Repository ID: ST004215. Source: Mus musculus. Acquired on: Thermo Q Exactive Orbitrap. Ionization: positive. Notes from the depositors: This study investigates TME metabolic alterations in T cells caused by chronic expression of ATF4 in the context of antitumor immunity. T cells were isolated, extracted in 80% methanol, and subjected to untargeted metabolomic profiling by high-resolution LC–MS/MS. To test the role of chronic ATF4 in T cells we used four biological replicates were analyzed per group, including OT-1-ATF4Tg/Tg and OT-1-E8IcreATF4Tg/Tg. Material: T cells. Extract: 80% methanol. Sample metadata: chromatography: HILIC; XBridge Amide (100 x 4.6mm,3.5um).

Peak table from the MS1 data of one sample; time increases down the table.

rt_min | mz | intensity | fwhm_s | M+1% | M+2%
6.98 | 134.0266 | 8.3e4 | 19 | - | -
6.98 | 253.2271 | 7.3e4 | 10 | - | -
6.98 | 158.1538 | 5.3e4 | 17 | - | -
6.98 | 127.0727 | 4.8e4 | 9 | - | -
6.98 | 269.2219 | 4.0e4 | 24 | - | -
6.98 | 358.3006 | 2.4e4 | 10 | - | -
6.98 | 358.2064 | 2.3e4 | 10 | - | -
6.98 | 184.1330 | 2.1e4 | 58 | - | -
6.98 | 298.0962 | 1.8e4 | 12 | - | -
6.98 | 255.2061 | 1.8e4 | 7 | - | -
7.01 | 84.0807 | 4.3e5 | 287 | - | -
7.01 | 247.1662 | 7.1e4 | 24 | - | -
7.01 | 169.1333 | 3.5e4 | 63 | - | -
7.01 | 228.0973 | 3.0e4 | 12 | - | -
7.01 | 180.0765 | 2.9e4 | 151 | - | -
7.01 | 230.8096 | 2.9e4 | 12 | - | -
7.01 | 192.1378 | 2.9e4 | 17 | - | -
7.01 | 170.0922 | 2.5e4 | 22 | - | -
7.01 | 105.0698 | 2.4e4 | 94 | - | -
7.01 | 164.1280 | 2.1e4 | 17 | - | -
7.01 | 180.1016 | 2.1e4 | 29 | - | -
7.01 | 230.1746 | 1.6e4 | 33 | - | -
7.04 | 216.0975 | 3.2e5 | 12 | 8 | -
7.04 | 178.1224 | 2.9e5 | 17 | 10 | -
7.04 | 246.1695 | 2.7e5 | 14 | 13 | -
7.04 | 339.1321 | 7.1e4 | 7 | - | -
7.04 | 314.1800 | 6.6e4 | 12 | - | -
7.04 | 178.1334 | 6.3e4 | 12 | - | -
7.04 | 170.8540 | 5.7e4 | 21 | - | -
7.04 | 184.1078 | 5.7e4 | 24 | - | -
7.04 | 222.1121 | 4.4e4 | 21 | - | -
7.04 | 244.7864 | 3.7e4 | 17 | - | -
7.04 | 163.0266 | 2.8e4 | 26 | - | -
7.04 | 272.1499 | 2.7e4 | 120 | - | -
7.04 | 117.1135 | 2.6e4 | 31 | - | -
7.04 | 130.1226 | 2.3e4 | 111 | - | -
7.04 | 244.1187 | 2.0e4 | 51 | - | -
7.04 | 228.8126 | 2.0e4 | 15 | - | -
7.04 | 154.8801 | 2.0e4 | 12 | - | -
7.04 | 185.0210 | 1.9e4 | 14 | - | -
